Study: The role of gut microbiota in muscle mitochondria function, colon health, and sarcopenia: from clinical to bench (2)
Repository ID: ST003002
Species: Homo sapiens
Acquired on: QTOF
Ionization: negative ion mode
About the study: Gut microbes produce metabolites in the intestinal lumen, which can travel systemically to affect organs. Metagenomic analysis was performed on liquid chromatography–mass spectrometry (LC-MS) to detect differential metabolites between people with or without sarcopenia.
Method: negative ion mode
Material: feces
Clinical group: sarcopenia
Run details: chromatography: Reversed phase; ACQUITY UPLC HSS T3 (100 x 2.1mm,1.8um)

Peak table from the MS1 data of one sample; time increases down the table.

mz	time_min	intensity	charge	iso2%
287.831	12.80	5.6e2	-	-
390.773	12.80	4.0e2	-	-
405.828	12.80	3.8e2	-	-
101.925	12.80	3.1e2	-	-
250.846	12.81	3.6e2	-	-
195.877	12.81	3.0e2	-	-
367.788	12.82	6.5e2	-	-
983.990	12.82	4.1e2	-	-
95.952	12.82	3.6e2	-	-
314.874	12.83	5.9e2	-	-
212.901	12.83	4.2e2	-	-
389.769	12.84	7.9e2	-	-
514.891	12.84	3.0e2	-	-
200.945	12.85	3.9e2	-	-
196.925	12.85	3.4e2	-	-
465.756	12.85	2.6e2	-	-
249.841	12.86	5.9e2	-	-
198.906	12.90	3.0e2	-	-
329.841	12.91	6.6e2	-	-
203.858	12.91	4.5e2	-	-
983.989	12.92	3.1e2	-	-
167.904	12.94	4.4e2	-	-
305.880	12.94	2.4e2	-	-
180.831	12.95	4.8e2	-	-
157.863	12.96	4.9e2	-	-
226.824	12.98	4.0e2	-	-
172.881	12.98	3.0e2	-	-
118.942	12.98	2.9e2	-	-
265.918	12.99	2.5e2	-	-
514.891	12.99	2.4e2	-	-
245.865	13.00	6.8e2	-	-
275.824	13.02	2.9e2	-	-
305.797	13.03	5.4e2	-	-
257.819	13.03	3.3e2	-	-
181.937	13.03	2.9e2	-	-
260.873	13.05	3.0e2	-	-
200.945	13.07	4.0e2	-	-
1036.991	13.08	2.9e2	-	-
247.864	13.09	2.9e2	-	-
198.808	13.10	2.5e2	-	-
384.935	13.11	3.6e2	-	-
983.990	13.13	2.4e2	-	-
221.825	13.14	5.9e2	-	-
336.858	13.14	2.9e2	-	-
119.946	13.15	2.6e2	-	-
257.924	13.16	2.9e2	-	-
268.953	13.17	2.6e2	-	-
257.819	13.19	4.3e2	-	-
223.822	13.20	4.3e2	-	-
172.881	13.20	3.1e2	-	-
276.930	13.20	2.4e2	-	-
185.876	13.22	3.6e2	-	-
238.889	13.24	3.6e2	-	-
117.020	13.26	2.3e2	-	-
226.825	13.27	2.9e2	-	-
168.913	13.28	3.4e2	-	-
216.879	13.28	3.4e2	-	-
1036.992	13.28	2.9e2	-	-
181.937	13.30	2.9e2	-	-
217.861	13.36	3.7e2	-	-
119.947	13.37	2.7e2	-	-
195.906	13.38	3.9e2	-	-
200.945	13.38	2.9e2	-	-
223.822	13.40	3.4e2	-	-
180.830	13.42	3.0e2	-	-
172.881	13.42	2.9e2	-	-
149.917	13.43	4.1e2	-	-
216.879	13.43	2.5e2	-	-
119.947	13.45	3.3e2	-	-
255.821	13.47	4.1e2	-	-
393.893	13.48	3.9e2	-	-
87.926	13.48	4.0e2	-	-
204.863	13.48	3.1e2	-	-
150.938	13.50	2.9e2	-	-
160.811	13.51	3.7e2	-	-
192.932	13.51	2.6e2	-	-
211.904	13.52	3.1e2	-	-
168.913	13.52	2.7e2	-	-
223.822	13.53	3.1e2	-	-
329.843	13.53	2.8e2	-	-
181.897	13.59	2.5e2	-	-
206.861	13.60	2.7e2	-	-
168.913	13.61	2.9e2	-	-
267.937	13.62	4.0e2	-	-
157.863	13.63	3.2e2	-	-
139.873	13.65	3.5e2	-	-
267.936	13.67	4.0e2	-	-
143.991	13.67	3.1e2	-	-
257.819	13.68	2.8e2	-	-
393.892	13.71	3.6e2	-	-
192.932	13.71	3.6e2	-	-
195.906	13.72	3.5e2	-	-
1036.991	13.72	2.7e2	-	-
250.980	13.75	2.6e2	-	-
217.860	13.76	3.4e2	-	-
146.939	13.77	3.8e2	-	-
117.020	13.78	3.9e2	-	-
59.015	13.81	3.4e2	-	-
201.025	13.83	2.7e2	-	-
955.968	13.83	2.6e2	-	-
305.797	13.84	3.2e2	-	-
143.991	13.87	3.0e2	-	-
514.892	13.91	2.9e2	-	-
232.875	13.92	3.3e2	-	-
204.864	13.93	2.7e2	-	-
